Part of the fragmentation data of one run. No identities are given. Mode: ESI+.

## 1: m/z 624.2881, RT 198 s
|mz|rel. int. [%]|
|:-:|:-:|
|622.0287|100|
|558.0144|4|
|540.0051|10|
|477.9894|4|
|475.9929|2|

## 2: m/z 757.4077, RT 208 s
|mz|rel. int. [%]|
|:-:|:-:|
|496.3129|18|
|384.2316|15|
|383.2279|82|
|285.1630|13|
|284.1602|100|
|262.1027|10|
|256.1653|21|
|244.0939|10|
|243.1336|8|
|185.0911|21|

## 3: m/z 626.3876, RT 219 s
|mz|rel. int. [%]|
|:-:|:-:|
|624.0333|27|
|623.0323|100|
|622.0229|5|
|559.0175|4|
|541.0058|12|
|540.0070|5|
|478.9883|3|
|325.1885|5|
|297.1934|4|
|212.1031|5|

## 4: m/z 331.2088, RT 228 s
|mz|rel. int. [%]|
|:-:|:-:|
|331.2091|100|
|329.1948|13|
|149.0577|5|
|127.1124|4|
|109.1003|12|

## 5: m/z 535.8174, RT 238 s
|mz|rel. int. [%]|
|:-:|:-:|
|520.2636|22|
|502.2622|54|
|484.2466|25|
|480.2804|27|
|463.2719|19|
|462.2644|30|
|337.2521|27|
|177.1126|19|
|148.0035|100|
|133.0854|28|

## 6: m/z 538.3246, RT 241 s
|mz|rel. int. [%]|
|:-:|:-:|
|520.2695|14|
|518.2235|6|
|503.2601|8|
|502.2607|30|
|485.2522|6|
|484.2477|12|
|395.2566|5|
|149.9995|5|
|149.0063|5|
|148.0035|100|

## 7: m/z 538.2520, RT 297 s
|mz|rel. int. [%]|
|:-:|:-:|
|538.2505|100|
|521.2488|8|
|520.2421|17|
|502.2358|9|
|484.2656|5|
|466.2572|12|

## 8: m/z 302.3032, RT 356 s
|mz|rel. int. [%]|
|:-:|:-:|
|302.3044|100|
|284.2941|15|
|192.9818|5|
|171.0038|4|
|106.0879|4|

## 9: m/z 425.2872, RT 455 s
|mz|rel. int. [%]|
|:-:|:-:|
|425.2881|100|
|357.2366|6|
|355.2191|12|
|339.2201|13|
|331.2150|8|
|221.0350|5|

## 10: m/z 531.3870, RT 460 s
|mz|rel. int. [%]|
|:-:|:-:|
|531.3878|100|
|528.3953|3|

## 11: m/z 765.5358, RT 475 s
|mz|rel. int. [%]|
|:-:|:-:|
|765.5364|100|

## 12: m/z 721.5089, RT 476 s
|mz|rel. int. [%]|
|:-:|:-:|
|721.5067|100|

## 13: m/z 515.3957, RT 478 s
|mz|rel. int. [%]|
|:-:|:-:|
|405.2520|14|
|387.2417|33|
|350.7591|37|
|350.2582|100|
|331.2167|60|
|313.2065|27|
|231.1431|57|
|223.0496|31|
|149.0113|19|
|112.0277|25|

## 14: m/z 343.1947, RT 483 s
|mz|rel. int. [%]|
|:-:|:-:|
|343.1952|100|
|223.0609|6|
|201.0475|8|
|184.0433|4|
|183.0347|5|
|165.0257|5|
|141.0213|6|
|109.1007|4|

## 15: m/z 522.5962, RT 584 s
|mz|rel. int. [%]|
|:-:|:-:|
|522.5970|100|
|507.4139|5|

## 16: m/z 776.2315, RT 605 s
|mz|rel. int. [%]|
|:-:|:-:|
|429.0878|22|
|372.1006|25|
|371.0987|27|
|359.0274|40|
|357.0660|25|
|356.0701|34|
|355.0691|100|
|299.0616|54|
|285.0114|24|
|223.0637|35|

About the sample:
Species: Mus musculus
Acquired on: impact
Method: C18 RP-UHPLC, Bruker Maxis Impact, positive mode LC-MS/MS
